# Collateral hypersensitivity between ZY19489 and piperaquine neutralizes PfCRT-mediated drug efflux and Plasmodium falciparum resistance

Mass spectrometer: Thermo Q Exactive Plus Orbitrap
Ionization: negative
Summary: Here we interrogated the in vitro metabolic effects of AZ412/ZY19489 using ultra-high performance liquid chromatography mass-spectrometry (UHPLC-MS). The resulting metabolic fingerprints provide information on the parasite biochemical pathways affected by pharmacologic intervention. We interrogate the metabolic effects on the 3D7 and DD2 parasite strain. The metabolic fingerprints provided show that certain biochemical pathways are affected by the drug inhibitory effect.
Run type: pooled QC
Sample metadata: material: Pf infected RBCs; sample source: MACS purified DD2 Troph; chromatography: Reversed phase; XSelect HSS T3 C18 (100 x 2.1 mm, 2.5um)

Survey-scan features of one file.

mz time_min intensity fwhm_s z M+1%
376.263 21.25 2.9e5 6 1 20
406.237 21.25 1.1e5 5 - -
510.417 21.25 8.6e4 9 - -
429.290 21.25 7.2e4 6 - -
483.381 21.26 3.3e5 6 1 29
517.365 21.26 2.0e5 6 1 29
370.261 21.26 1.6e5 7 - -
430.282 21.26 1.4e5 6 1 29
459.337 21.26 8.2e4 5 - -
295.228 21.26 7.9e4 14 - -
447.337 21.27 3.0e5 11 1 26
512.444 21.27 3.0e5 9 1 29
475.332 21.27 2.6e5 5 1 26
429.371 21.27 2.5e5 7 1 24
374.235 21.27 2.3e5 5 1 33
712.494 21.27 1.9e5 80 - -
774.539 21.27 1.2e5 69 - -
531.345 21.27 6.4e4 69 - -
499.376 21.28 4.0e5 5 1 30
323.190 21.28 1.8e5 5 - -
418.370 21.28 1.6e5 7 - -
493.365 21.28 9.6e4 77 - -
417.298 21.28 8.6e4 9 - -
295.203 21.28 7.8e4 9 - -
391.334 21.28 7.3e4 7 - -
297.255 21.29 1.1e5 5 - -
469.285 21.29 8.0e4 7 - -
460.308 21.29 7.5e4 5 - -
471.381 21.30 5.5e5 15 1 27
440.258 21.30 3.3e5 5 1 28
403.334 21.30 1.7e5 6 1 32
416.303 21.30 1.1e5 5 - -
257.213 21.30 9.8e4 8 - -
467.277 21.30 9.0e4 5 - -
402.287 21.30 7.3e4 15 - -
466.366 21.30 7.0e4 21 - -
399.360 21.31 4.8e5 11 1 27
382.261 21.31 2.0e5 6 1 23
457.366 21.31 1.7e5 30 1 28
344.281 21.31 1.3e5 6 - -
461.324 21.31 9.8e4 8 - -
285.244 21.31 8.2e4 13 - -
291.197 21.31 6.4e4 5 - -
474.355 21.31 6.4e4 11 - -
386.271 21.32 8.8e4 9 - -
431.313 21.33 2.1e5 6 1 22
433.320 21.33 1.1e5 8 - -
281.174 21.33 9.6e4 4 - -
466.318 21.33 7.5e4 12 - -
299.213 21.33 7.3e4 5 - -
343.297 21.34 3.8e5 5 1 19
467.386 21.34 1.8e5 10 1 29
478.391 21.34 8.7e4 16 - -
459.232 21.34 7.1e4 4 - -
405.240 21.34 6.7e4 4 - -
433.357 21.35 2.9e5 7 1 27
397.381 21.35 9.0e4 6 - -
496.376 21.35 8.6e4 10 - -
484.401 21.35 7.4e4 3 - -
460.376 21.35 6.8e4 5 - -
915.502 21.35 6.3e4 35 - -
330.229 21.36 2.8e5 6 1 18
320.200 21.36 1.3e5 6 - -
335.191 21.37 3.3e5 5 1 17
341.282 21.37 1.5e5 10 - -
457.358 21.37 1.2e5 6 - -
509.433 21.37 1.1e5 14 - -
461.378 21.37 8.6e4 11 - -
413.282 21.37 6.7e4 7 - -
377.258 21.38 3.0e5 6 - -
424.344 21.38 3.0e5 7 1 29
271.228 21.38 2.3e5 5 1 18
391.254 21.38 1.7e5 8 1 27
415.355 21.38 1.5e5 9 1 24
379.256 21.38 9.7e4 5 - -
552.475 21.38 9.7e4 7 - -
465.407 21.38 9.3e4 9 - -
500.408 21.38 8.0e4 6 - -
540.475 21.38 7.3e4 34 - -
458.361 21.38 6.4e4 14 - -
323.235 21.39 5.3e5 5 1 19
414.315 21.39 3.8e5 7 - -
406.224 21.39 1.4e5 5 - -
416.312 21.39 1.3e5 6 - -
442.201 21.39 1.0e5 5 - -
392.282 21.39 8.4e4 6 - -
485.433 21.39 6.4e4 6 - -
452.303 21.40 3.7e5 6 1 24
390.266 21.40 2.9e5 6 1 23
428.258 21.40 2.1e5 5 1 26
359.212 21.40 1.1e5 5 - -
378.339 21.40 6.9e4 5 - -
330.244 21.40 6.7e4 5 - -
538.423 21.40 6.5e4 15 - -
455.277 21.40 6.4e4 5 - -
373.264 21.41 2.3e5 8 1 21
340.250 21.42 1.9e5 10 1 22
455.329 21.42 7.3e4 6 - -
424.308 21.43 3.1e5 7 1 25
365.282 21.43 2.0e5 16 1 21
495.379 21.43 1.8e5 6 - -
474.397 21.43 1.7e5 6 - -
364.287 21.43 1.3e5 7 - -
449.340 21.43 1.3e5 14 - -
411.360 21.43 1.1e5 28 - -
433.216 21.43 6.4e4 6 - -
378.249 21.44 4.5e5 5 1 13
425.303 21.44 3.5e5 7 1 26
404.306 21.44 3.0e5 5 - -
384.276 21.44 2.8e5 6 1 24
334.241 21.44 2.6e5 5 - -
519.400 21.44 1.4e5 6 - -
368.329 21.44 1.2e5 6 - -
414.335 21.44 1.1e5 6 - -
407.269 21.44 1.0e5 9 1 42
400.263 21.44 1.0e5 7 1 40
406.303 21.44 9.1e4 5 - -
556.470 21.44 6.9e4 24 - -
598.518 21.44 6.6e4 30 - -
379.297 21.46 3.2e5 6 1 26
377.252 21.46 2.1e5 5 - -
438.335 21.46 7.1e4 7 - -
440.322 21.46 7.1e4 34 - -
367.217 21.47 1.2e5 5 - -
415.274 21.47 1.1e5 6 - -
653.303 21.47 1.0e5 4 - -
478.318 21.47 9.3e4 10 - -
402.287 21.47 6.9e4 8 - -
426.371 21.47 6.6e4 4 - -
472.340 21.47 6.6e4 8 - -
381.313 21.47 6.5e4 22 - -
361.250 21.48 5.9e5 5 1 21
427.355 21.48 1.8e5 7 1 22
258.208 21.48 1.1e5 6 - -
471.417 21.48 1.0e5 15 - -
461.340 21.48 6.4e4 32 - -
425.339 21.49 4.9e5 10 1 26
382.261 21.49 1.7e5 6 - -
368.281 21.49 1.6e5 20 - -
461.316 21.49 1.4e5 8 - -
401.258 21.49 1.1e5 6 - -
453.334 21.50 3.8e5 7 1 27
487.376 21.50 8.0e4 51 - -
297.244 21.51 6.2e5 6 1 19
485.360 21.51 3.2e5 17 1 26
376.263 21.52 6.1e5 5 1 20
299.234 21.52 1.8e5 6 - -
438.323 21.52 9.0e4 9 - -
610.590 21.52 7.3e4 11 - -
393.271 21.52 7.2e4 7 - -
443.386 21.53 5.7e5 7 1 25
386.292 21.53 4.2e5 6 1 21
517.440 21.53 2.0e5 9 1 29
469.285 21.53 1.7e5 6 1 28
477.317 21.53 9.2e4 5 - -
267.233 21.53 7.1e4 9 - -
476.320 21.53 6.5e4 5 - -
432.313 21.53 6.4e4 4 - -
433.309 21.54 6.1e5 6 1 23
455.314 21.54 2.7e5 7 1 24
470.369 21.54 2.0e5 17 - -
403.297 21.54 1.3e5 7 - -
392.245 21.54 1.2e5 9 - -
458.269 21.54 9.9e4 6 - -
561.447 21.54 6.7e4 8 - -
406.261 21.57 4.3e5 5 1 23
399.360 21.57 3.2e5 6 - -
510.428 21.57 1.1e5 6 - -
457.285 21.57 1.0e5 7 - -
269.213 21.58 4.0e5 5 1 14
393.313 21.58 3.3e5 9 1 24
660.169 21.59 1.5e5 8 1 45
411.243 21.59 7.2e4 5 - -
442.329 21.59 6.7e4 12 - -
516.394 21.59 6.5e4 8 - -
632.174 21.60 4.9e5 7 1 37
650.140 21.60 2.8e5 7 1 33
790.128 21.60 1.9e5 8 1 39
644.195 21.60 1.7e5 7 1 38
412.392 21.60 8.8e4 12 - -
417.221 21.60 8.2e4 5 - -
306.208 21.61 4.3e5 5 1 19
672.189 21.61 2.2e5 7 1 41
531.456 21.61 2.1e5 9 1 31
511.376 21.61 1.2e5 10 - -
313.250 21.61 9.4e4 5 - -
668.172 21.61 7.7e4 7 - -
299.260 21.62 4.0e5 9 1 21
371.329 21.62 1.8e5 9 1 21
474.264 21.62 1.5e5 7 - -
339.302 21.62 1.1e5 11 - -
477.371 21.62 8.0e4 33 - -
743.488 21.62 7.4e4 39 - -
489.278 21.62 6.9e4 5 - -
472.413 21.63 1.2e5 13 1 30
361.272 21.63 9.8e4 5 - -
417.298 21.64 7.6e4 5 - -
431.313 21.65 3.6e5 6 1 22
407.269 21.65 1.7e5 5 - -
404.306 21.66 3.9e5 5 - -
403.274 21.66 2.3e5 12 - -
499.340 21.66 1.1e5 11 - -
406.303 21.66 1.1e5 5 - -
512.407 21.66 1.0e5 14 - -
475.295 21.66 9.6e4 9 - -
401.259 21.66 9.4e4 6 - -
431.324 21.66 7.3e4 5 - -
405.271 21.66 7.1e4 6 - -
345.277 21.66 6.8e4 8 - -
334.241 21.67 1.5e5 5 - -
378.248 21.67 1.5e5 5 - -
416.302 21.67 8.0e4 9 - -
377.252 21.67 7.7e4 5 - -
372.313 21.67 7.4e4 7 - -
518.403 21.68 1.7e5 7 - -
474.397 21.69 4.0e5 7 - -
304.229 21.69 3.8e5 5 1 21
519.400 21.69 3.5e5 8 1 23
311.296 21.69 1.4e5 31 1 22
745.651 21.69 9.2e4 7 1 52
467.350 21.70 6.2e5 6 1 29
495.379 21.70 3.1e5 8 1 21
471.345 21.70 1.3e5 42 1 32
373.263 21.71 2.2e5 10 1 19
445.321 21.72 2.2e5 14 1 27
454.355 21.73 2.4e5 10 1 30
533.360 21.73 1.0e5 71 - -
412.319 21.73 9.5e4 5 - -
314.271 21.73 8.6e4 9 - -
394.333 21.73 7.7e4 10 - -
376.287 21.73 6.9e4 12 - -
337.206 21.74 4.6e5 5 1 17
467.386 21.74 1.3e5 10 1 24
495.345 21.74 1.3e5 9 - -
457.358 21.74 1.0e5 7 - -
501.355 21.76 7.5e4 18 - -
528.475 21.77 3.0e5 7 1 33
330.266 21.77 7.1e4 9 - -
397.381 21.78 3.0e5 8 1 27
460.376 21.78 2.7e5 8 1 24
395.365 21.78 2.4e5 7 1 26
448.308 21.78 9.0e4 11 1 32
466.318 21.78 7.1e4 15 - -
443.386 21.79 4.0e5 10 1 27
326.271 21.79 1.8e5 8 1 22
332.224 21.79 1.5e5 7 1 23
477.311 21.79 7.9e4 12 - -
458.361 21.79 6.7e4 9 - -
537.426 21.80 1.4e5 9 - -
517.440 21.81 5.5e5 8 1 28
307.195 21.81 4.9e5 5 1 15
516.443 21.81 1.3e5 8 - -
597.305 21.81 1.1e5 5 - -
409.272 21.81 9.7e4 7 - -
468.333 21.81 8.1e4 6 - -
424.344 21.81 4.8e5 7 1 27
401.303 21.81 4.0e5 8 1 20
418.293 21.81 1.7e5 5 - -
337.287 21.81 1.3e5 6 - -
561.447 21.81 1.0e5 8 1 34
344.281 21.81 8.4e4 6 - -
466.391 21.81 8.3e4 7 - -
414.315 21.82 5.6e5 6 - -
416.313 21.82 1.8e5 7 1 25
364.286 21.82 1.7e5 8 1 24
349.250 21.82 1.3e5 6 - -
378.338 21.82 1.2e5 7 - -
663.569 21.83 1.3e5 4 1 43
459.324 21.83 9.6e4 9 - -
389.252 21.83 9.6e4 5 - -
346.240 21.84 3.9e5 8 1 15
390.249 21.84 1.9e5 5 - -
481.365 21.84 1.0e5 40 1 36
366.227 21.84 1.0e5 5 - -
345.244 21.84 8.7e4 5 - -
271.228 21.85 3.4e5 6 1 19
389.292 21.85 2.7e5 9 1 23
417.334 21.85 1.7e5 9 1 21
653.302 21.85 1.4e5 6 1 42
334.239 21.85 1.3e5 9 - -
554.454 21.85 1.1e5 7 1 31
540.439 21.85 9.8e4 23 1 29
425.340 21.86 4.7e5 10 1 24
470.397 21.86 3.9e5 8 1 26
403.319 21.86 1.4e5 22 1 20
489.278 21.86 1.0e5 5 1 41
449.352 21.86 9.8e4 12 - -
487.356 21.86 9.3e4 9 - -
313.239 21.86 8.5e4 16 - -
345.276 21.86 6.4e4 9 - -
357.313 21.87 2.2e5 10 1 23
420.277 21.87 2.0e5 6 1 26
473.396 21.87 1.1e5 18 - -
459.336 21.88 2.1e5 6 1 32
806.737 21.88 1.2e5 5 1 56
487.262 21.88 8.2e4 5 - -
286.239 21.89 3.8e5 6 1 17
392.264 21.89 6.5e4 6 - -
493.400 21.90 1.4e5 8 - -
855.790 21.91 3.7e5 5 1 54
532.419 21.91 3.5e5 6 - -
523.379 21.91 3.0e5 7 1 26
759.666 21.91 2.9e5 6 1 46
485.350 21.91 1.3e5 8 1 33
561.407 21.91 9.7e4 6 - -
560.411 21.91 9.3e4 5 - -
503.424 21.91 8.7e4 6 - -
625.337 21.91 7.6e4 7 - -
463.368 21.91 6.8e4 6 - -
877.771 21.92 1.4e5 5 1 67
416.284 21.93 9.0e4 10 - -
460.290 21.93 7.2e4 8 - -
605.414 21.93 6.6e4 8 - -
449.339 21.94 1.6e5 6 1 26
441.406 21.94 1.2e5 6 - -
451.428 21.94 1.2e5 22 - -
510.428 21.94 6.9e4 8 - -
578.491 21.94 6.7e4 22 - -
485.433 21.95 1.6e5 25 1 29
540.402 21.95 8.3e4 14 - -
429.370 21.96 1.1e5 16 - -
453.407 21.96 7.8e4 7 - -
380.282 21.96 7.2e4 8 - -
338.271 21.97 2.9e5 7 1 22
381.233 21.97 2.4e5 5 1 16
266.213 21.97 2.1e5 7 1 17
297.244 21.97 1.9e5 6 1 20
442.366 21.97 1.7e5 6 1 25
373.272 21.97 1.3e5 7 - -
500.371 21.97 9.8e4 11 - -
361.258 21.97 9.4e4 8 - -
452.339 21.97 8.9e4 20 - -
317.251 21.98 3.3e5 8 1 18
316.255 21.98 8.2e4 8 - -
478.318 21.99 1.1e5 6 - -
425.267 21.99 1.1e5 5 - -
337.237 22.00 1.4e5 7 - -
527.444 22.00 1.2e5 14 - -
272.224 22.01 6.0e5 6 1 17
339.302 22.01 2.9e5 6 1 21
339.291 22.01 1.4e5 6 - -
507.345 22.01 1.3e5 8 1 29
379.297 22.01 1.1e5 7 - -
397.344 22.01 7.1e4 9 - -
378.249 22.01 7.0e4 5 - -
492.407 22.02 2.1e5 13 - -
324.255 22.02 1.2e5 7 - -
568.507 22.03 2.7e5 16 1 40
509.363 22.03 1.4e5 7 1 26
499.340 22.03 9.8e4 7 - -
471.335 22.03 6.8e4 7 - -
518.404 22.04 1.2e5 6 - -
483.345 22.05 4.6e5 7 1 28
495.379 22.05 4.0e5 7 1 23
474.397 22.05 3.7e5 6 - -
519.400 22.05 2.7e5 6 1 25
597.306 22.05 2.3e5 5 1 26
517.440 22.05 1.3e5 6 1 29
745.651 22.05 8.2e4 6 1 52
304.229 22.06 6.2e5 6 1 21
428.314 22.06 1.9e5 7 1 22
493.410 22.06 6.4e4 12 - -
459.337 22.07 1.9e5 6 1 30
449.352 22.07 8.4e4 9 - -
433.357 22.08 3.1e5 8 1 25
397.381 22.08 1.3e5 7 1 25
460.377 22.08 1.0e5 7 - -
416.302 22.08 6.5e4 7 - -
443.386 22.09 2.3e5 8 1 28
359.292 22.09 1.3e5 20 - -
425.259 22.11 1.4e5 5 1 22
459.324 22.11 9.4e4 7 - -
596.575 22.12 1.6e5 9 1 37
299.260 22.12 8.2e4 6 - -
570.523 22.12 7.1e4 38 - -
496.376 22.12 6.8e4 6 - -
522.285 22.13 1.0e5 6 - -
447.362 22.13 8.5e4 6 - -
393.350 22.13 7.8e4 24 - -
427.319 22.14 1.6e5 14 1 25
414.287 22.14 9.0e4 7 - -
529.342 22.14 6.9e4 9 - -
395.365 22.15 8.4e4 10 - -
431.342 22.17 2.3e5 9 1 25
408.313 22.17 1.2e5 7 - -
412.308 22.17 1.0e5 15 - -
382.297 22.18 4.6e5 6 1 23
554.491 22.18 2.4e5 13 1 33
470.397 22.18 2.1e5 8 1 30
465.347 22.18 8.6e4 7 - -
469.285 22.19 7.0e4 5 - -
469.402 22.22 3.6e5 6 1 25
521.397 22.22 1.9e5 7 1 32
346.240 22.22 1.5e5 6 1 20
537.392 22.22 1.4e5 12 1 28
427.355 22.22 9.4e4 11 1 25
528.476 22.23 1.9e5 10 1 31
477.311 22.23 9.7e4 6 - -
501.356 22.24 1.9e5 6 1 32
476.280 22.26 1.5e5 7 1 25
